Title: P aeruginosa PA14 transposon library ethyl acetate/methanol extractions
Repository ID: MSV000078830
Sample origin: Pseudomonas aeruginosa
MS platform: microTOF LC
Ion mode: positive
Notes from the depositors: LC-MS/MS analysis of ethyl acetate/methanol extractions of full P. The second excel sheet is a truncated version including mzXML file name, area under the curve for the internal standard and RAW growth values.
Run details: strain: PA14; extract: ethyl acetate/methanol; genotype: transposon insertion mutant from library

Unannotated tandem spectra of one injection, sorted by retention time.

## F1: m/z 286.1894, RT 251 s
> [144.051, 17%]
> [156.087, 17%]
> [158.061, 22%]
> [159.069, 87%]
> [160.080, 13%]
> [162.055, 26%]
> [170.060, 9%]
> [172.079, 74%]
> [175.069, 50%]
> [183.073, 14%]
> [184.077, 100%]
> [185.085, 30%]
> [186.060, 43%]
> [187.101, 15%]
> [188.072, 17%]
> [197.079, 9%]
> [198.093, 83%]
> [199.105, 25%]
> [202.092, 18%]
> [212.110, 21%]
> [240.143, 18%]
> [284.204, 12%]

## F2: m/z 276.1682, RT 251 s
> [146.061, 11%]
> [147.069, 8%]
> [158.063, 3%]
> [159.072, 6%]
> [160.073, 5%]
> [162.080, 3%]
> [172.073, 3%]
> [175.064, 100%]
> [176.069, 11%]
> [178.049, 8%]
> [186.091, 3%]
> [188.073, 10%]
> [189.084, 7%]
> [202.091, 4%]
> [216.119, 3%]
> [227.934, 4%]
> [228.146, 3%]
> [230.110, 3%]
> [244.141, 6%]
> [272.195, 3%]
> [273.208, 10%]
> [274.185, 77%]

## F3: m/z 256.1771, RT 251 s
> [130.096, 8%]
> [145.098, 6%]
> [147.070, 5%]
> [158.068, 9%]
> [159.070, 100%]
> [168.080, 8%]
> [172.079, 84%]
> [174.056, 11%]
> [175.068, 41%]
> [176.078, 7%]
> [177.837, 5%]
> [183.098, 8%]
> [184.078, 87%]
> [185.084, 63%]
> [186.056, 84%]
> [187.066, 6%]
> [188.079, 13%]
> [189.083, 8%]
> [198.100, 12%]
> [200.103, 9%]
> [202.082, 8%]
> [256.173, 79%]

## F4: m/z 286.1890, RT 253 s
> [144.047, 14%]
> [146.059, 19%]
> [156.086, 14%]
> [158.063, 39%]
> [159.071, 83%]
> [160.073, 21%]
> [162.057, 26%]
> [172.077, 47%]
> [173.080, 15%]
> [175.065, 30%]
> [176.074, 18%]
> [183.069, 45%]
> [184.078, 100%]
> [185.082, 23%]
> [188.071, 48%]
> [198.092, 49%]
> [200.073, 22%]
> [211.097, 20%]
> [212.109, 25%]
> [224.110, 17%]
> [226.121, 24%]
> [240.142, 20%]

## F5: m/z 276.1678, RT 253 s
> [119.077, 3%]
> [146.061, 13%]
> [147.068, 14%]
> [156.079, 3%]
> [159.070, 29%]
> [160.076, 6%]
> [161.052, 4%]
> [162.060, 4%]
> [172.078, 3%]
> [174.059, 6%]
> [175.065, 100%]
> [176.072, 14%]
> [178.049, 3%]
> [186.096, 4%]
> [188.071, 28%]
> [189.082, 7%]
> [202.087, 15%]
> [203.092, 5%]
> [216.105, 3%]
> [230.115, 3%]
> [273.205, 15%]
> [274.183, 72%]

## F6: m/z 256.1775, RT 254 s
> [120.053, 5%]
> [130.074, 8%]
> [144.078, 6%]
> [146.064, 14%]
> [147.070, 7%]
> [158.068, 13%]
> [159.070, 74%]
> [160.081, 12%]
> [172.076, 43%]
> [175.065, 17%]
> [176.064, 7%]
> [184.075, 7%]
> [185.096, 6%]
> [186.059, 100%]
> [188.072, 17%]
> [197.075, 7%]
> [198.106, 5%]
> [200.075, 9%]
> [202.092, 10%]
> [203.089, 8%]
> [214.090, 9%]
> [220.281, 6%]

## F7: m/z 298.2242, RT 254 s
> [146.067, 26%]
> [158.108, 40%]
> [159.065, 50%]
> [172.077, 95%]
> [173.083, 52%]
> [174.049, 44%]
> [185.090, 39%]
> [186.091, 33%]
> [196.083, 24%]
> [198.091, 28%]
> [199.103, 27%]
> [211.088, 32%]
> [214.118, 32%]
> [296.197, 100%]

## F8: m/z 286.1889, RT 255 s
> [144.048, 19%]
> [146.062, 10%]
> [158.065, 26%]
> [159.069, 100%]
> [160.076, 23%]
> [162.056, 34%]
> [163.060, 9%]
> [166.061, 9%]
> [172.079, 43%]
> [173.086, 14%]
> [174.058, 26%]
> [175.066, 50%]
> [176.072, 22%]
> [183.070, 39%]
> [184.081, 73%]
> [185.082, 24%]
> [188.077, 24%]
> [196.074, 12%]
> [198.092, 51%]
> [199.098, 12%]
> [202.082, 12%]
> [284.203, 17%]

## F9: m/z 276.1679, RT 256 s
> [120.039, 3%]
> [130.067, 4%]
> [146.062, 10%]
> [147.069, 8%]
> [148.072, 3%]
> [156.061, 3%]
> [159.070, 29%]
> [160.072, 14%]
> [161.076, 3%]
> [163.060, 4%]
> [172.079, 7%]
> [173.079, 4%]
> [175.065, 100%]
> [176.067, 17%]
> [186.092, 6%]
> [187.101, 3%]
> [188.075, 16%]
> [189.083, 7%]
> [202.093, 9%]
> [204.069, 3%]
> [273.207, 13%]
> [274.184, 100%]

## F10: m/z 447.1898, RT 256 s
> [120.039, 30%]
> [125.938, 84%]
> [139.959, 28%]
> [153.975, 31%]
> [175.118, 26%]
> [183.983, 57%]
> [196.985, 100%]
> [215.005, 28%]
> [242.014, 22%]
> [334.044, 28%]
> [335.050, 99%]
> [376.102, 23%]
> [389.121, 22%]
> [417.121, 21%]
> [422.280, 30%]
> [445.300, 22%]

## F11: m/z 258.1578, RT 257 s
> [130.067, 3%]
> [133.057, 2%]
> [146.061, 8%]
> [147.069, 6%]
> [154.062, 2%]
> [158.062, 3%]
> [174.057, 5%]
> [175.066, 50%]
> [176.067, 6%]
> [184.079, 2%]
> [186.058, 100%]
> [187.059, 11%]
> [188.072, 19%]
> [189.073, 4%]
> [200.074, 7%]
> [201.083, 3%]
> [202.089, 7%]
> [258.154, 68%]

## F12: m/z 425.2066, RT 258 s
> [123.040, 30%]
> [159.120, 26%]
> [190.984, 17%]
> [197.084, 35%]
> [238.123, 18%]
> [268.976, 17%]
> [289.017, 18%]
> [294.937, 22%]
> [313.067, 100%]
> [314.090, 20%]
> [317.209, 22%]
> [318.216, 21%]
> [330.037, 17%]
> [331.219, 25%]
> [423.190, 28%]

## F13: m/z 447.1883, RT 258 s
> [125.936, 100%]
> [125.999, 12%]
> [139.961, 7%]
> [153.975, 8%]
> [157.068, 10%]
> [176.065, 11%]
> [183.979, 22%]
> [196.989, 34%]
> [201.983, 8%]
> [212.982, 36%]
> [214.996, 17%]
> [230.154, 7%]
> [260.035, 16%]
> [316.116, 8%]
> [318.057, 14%]
> [321.077, 18%]
> [335.054, 10%]
> [347.197, 11%]
> [376.092, 10%]

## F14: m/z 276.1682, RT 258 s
> [129.044, 3%]
> [145.052, 4%]
> [146.065, 8%]
> [147.070, 10%]
> [148.071, 4%]
> [158.068, 4%]
> [159.070, 21%]
> [160.074, 8%]
> [161.081, 5%]
> [162.052, 3%]
> [172.081, 5%]
> [173.079, 3%]
> [175.065, 44%]
> [176.070, 5%]
> [186.091, 3%]
> [188.072, 12%]
> [189.077, 6%]
> [202.090, 5%]
> [204.181, 3%]
> [273.207, 28%]
> [274.185, 100%]
> [276.172, 7%]

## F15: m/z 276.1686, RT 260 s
> [114.954, 3%]
> [119.077, 2%]
> [131.079, 2%]
> [146.063, 5%]
> [147.068, 7%]
> [148.067, 3%]
> [159.071, 8%]
> [160.072, 8%]
> [172.080, 5%]
> [173.086, 4%]
> [174.082, 3%]
> [175.066, 73%]
> [176.069, 7%]
> [183.077, 3%]
> [186.095, 3%]
> [188.072, 21%]
> [189.084, 6%]
> [191.795, 3%]
> [202.087, 3%]
> [204.070, 3%]
> [273.204, 44%]
> [274.187, 100%]

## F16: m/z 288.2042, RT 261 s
> [146.065, 10%]
> [147.069, 14%]
> [158.062, 31%]
> [159.069, 99%]
> [160.072, 19%]
> [162.059, 20%]
> [172.078, 28%]
> [173.082, 9%]
> [174.056, 8%]
> [175.066, 41%]
> [176.073, 20%]
> [183.068, 14%]
> [184.078, 26%]
> [185.082, 11%]
> [186.083, 17%]
> [188.073, 25%]
> [198.091, 33%]
> [200.107, 14%]
> [214.126, 8%]
> [226.119, 9%]
> [270.184, 9%]
> [286.183, 100%]

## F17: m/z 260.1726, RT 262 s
> [119.070, 4%]
> [142.073, 4%]
> [146.060, 18%]
> [147.073, 14%]
> [158.060, 3%]
> [160.078, 6%]
> [161.023, 4%]
> [162.060, 3%]
> [172.078, 7%]
> [174.057, 13%]
> [175.065, 100%]
> [176.080, 4%]
> [186.056, 44%]
> [187.058, 11%]
> [188.075, 18%]
> [189.080, 12%]
> [190.078, 4%]
> [191.098, 3%]
> [200.069, 5%]
> [203.083, 3%]
> [214.062, 4%]
> [258.145, 20%]

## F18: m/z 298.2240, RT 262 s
> [109.098, 4%]
> [146.059, 8%]
> [158.060, 7%]
> [159.068, 35%]
> [160.070, 6%]
> [161.047, 4%]
> [172.076, 32%]
> [173.087, 6%]
> [183.069, 13%]
> [184.077, 18%]
> [185.092, 5%]
> [186.048, 7%]
> [188.070, 7%]
> [198.097, 15%]
> [199.105, 7%]
> [200.097, 7%]
> [203.116, 8%]
> [210.084, 6%]
> [215.136, 6%]
> [226.119, 5%]
> [296.205, 21%]
> [298.221, 100%]

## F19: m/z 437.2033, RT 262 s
> [183.155, 100%]
> [211.088, 72%]
> [272.205, 72%]
> [303.122, 83%]
> [407.182, 90%]

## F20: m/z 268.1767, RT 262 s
> [158.061, 3%]
> [159.070, 40%]
> [160.076, 3%]
> [168.083, 11%]
> [170.062, 3%]
> [172.077, 16%]
> [173.081, 4%]
> [184.078, 100%]
> [185.085, 53%]
> [186.092, 11%]
> [198.093, 7%]
> [199.097, 2%]
> [200.111, 2%]
> [214.119, 2%]

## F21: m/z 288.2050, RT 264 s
> [130.069, 5%]
> [146.061, 7%]
> [158.061, 32%]
> [159.070, 91%]
> [160.077, 16%]
> [162.057, 30%]
> [172.078, 34%]
> [173.085, 8%]
> [174.060, 13%]
> [175.065, 25%]
> [176.072, 10%]
> [183.073, 15%]
> [184.079, 52%]
> [185.082, 16%]
> [187.091, 5%]
> [188.074, 16%]
> [198.094, 66%]
> [199.098, 11%]
> [212.108, 9%]
> [226.129, 5%]
> [240.139, 9%]
> [286.184, 100%]

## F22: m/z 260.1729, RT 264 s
> [133.057, 8%]
> [146.060, 16%]
> [147.070, 34%]
> [155.069, 5%]
> [159.087, 5%]
> [161.089, 7%]
> [172.053, 4%]
> [173.078, 6%]
> [174.057, 9%]
> [175.065, 100%]
> [176.064, 10%]
> [186.059, 82%]
> [187.058, 10%]
> [188.076, 24%]
> [189.080, 6%]
> [190.067, 7%]
> [242.152, 6%]
> [258.159, 11%]

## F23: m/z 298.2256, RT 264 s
> [158.060, 10%]
> [159.073, 57%]
> [160.073, 5%]
> [172.079, 100%]
> [173.085, 15%]
> [175.051, 5%]
> [176.076, 10%]
> [184.079, 12%]
> [186.091, 12%]
> [187.092, 7%]
> [188.070, 6%]
> [198.099, 6%]
> [199.094, 6%]
> [210.094, 15%]
> [211.093, 6%]
> [215.127, 6%]
> [224.110, 6%]
> [238.122, 6%]
> [245.108, 6%]
> [256.168, 6%]
> [258.182, 7%]
> [296.201, 14%]

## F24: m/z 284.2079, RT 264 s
> [146.062, 12%]
> [158.062, 28%]
> [159.071, 43%]
> [160.076, 13%]
> [162.057, 24%]
> [172.076, 27%]
> [174.063, 10%]
> [175.067, 19%]
> [183.073, 24%]
> [184.077, 86%]
> [185.084, 29%]
> [186.064, 14%]
> [188.075, 14%]
> [198.093, 100%]
> [199.097, 9%]
> [202.088, 10%]
> [212.111, 24%]
> [226.127, 16%]
> [240.142, 25%]
> [254.156, 8%]
> [268.171, 8%]
> [284.205, 10%]

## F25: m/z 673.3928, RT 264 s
> [71.056, 19%]
> [90.978, 20%]
> [169.052, 18%]
> [175.068, 20%]
> [198.097, 15%]
> [216.016, 15%]
> [258.161, 21%]
> [274.175, 29%]
> [295.189, 18%]
> [315.111, 100%]
> [316.115, 41%]
> [331.195, 34%]
> [357.185, 25%]
> [358.198, 18%]
> [381.261, 54%]
> [382.264, 33%]
> [383.270, 22%]
> [503.247, 17%]
> [527.322, 35%]
> [538.049, 18%]
> [566.661, 27%]
> [604.371, 16%]

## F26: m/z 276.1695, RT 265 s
> [146.062, 6%]
> [147.069, 7%]
> [175.065, 47%]
> [176.072, 6%]
> [188.075, 10%]
> [189.081, 4%]
> [202.094, 2%]
> [273.204, 13%]
> [274.186, 100%]

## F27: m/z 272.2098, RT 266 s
> [145.053, 3%]
> [158.059, 3%]
> [159.070, 97%]
> [160.073, 10%]
> [168.082, 9%]
> [170.064, 2%]
> [172.077, 56%]
> [173.083, 15%]
> [175.066, 14%]
> [184.077, 83%]
> [185.083, 33%]
> [186.088, 14%]
> [188.074, 6%]
> [198.093, 5%]
> [199.099, 3%]
> [270.188, 100%]

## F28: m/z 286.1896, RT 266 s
> [146.064, 7%]
> [147.068, 10%]
> [158.062, 19%]
> [159.070, 100%]
> [160.075, 11%]
> [162.056, 18%]
> [172.077, 21%]
> [173.081, 6%]
> [174.055, 9%]
> [175.064, 37%]
> [176.072, 7%]
> [183.069, 18%]
> [184.077, 47%]
> [185.085, 19%]
> [186.082, 22%]
> [188.072, 9%]
> [198.093, 63%]
> [199.096, 11%]
> [212.111, 17%]
> [226.121, 12%]
> [240.138, 6%]
> [284.203, 10%]

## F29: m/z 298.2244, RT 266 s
> [144.047, 6%]
> [145.036, 6%]
> [146.062, 6%]
> [159.071, 100%]
> [160.075, 15%]
> [161.071, 12%]
> [171.184, 6%]
> [172.077, 90%]
> [173.080, 21%]
> [174.082, 6%]
> [176.072, 13%]
> [183.068, 6%]
> [184.087, 6%]
> [186.092, 13%]
> [198.096, 6%]
> [201.104, 8%]
> [202.109, 8%]
> [203.025, 7%]
> [210.098, 7%]
> [212.103, 6%]
> [224.114, 6%]
> [296.204, 35%]

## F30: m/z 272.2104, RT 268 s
> [145.053, 2%]
> [158.062, 4%]
> [159.071, 87%]
> [160.073, 10%]
> [168.083, 8%]
> [172.078, 44%]
> [173.082, 9%]
> [175.066, 10%]
> [184.078, 83%]
> [185.084, 42%]
> [186.091, 15%]
> [188.072, 5%]
> [198.093, 5%]
> [270.189, 100%]
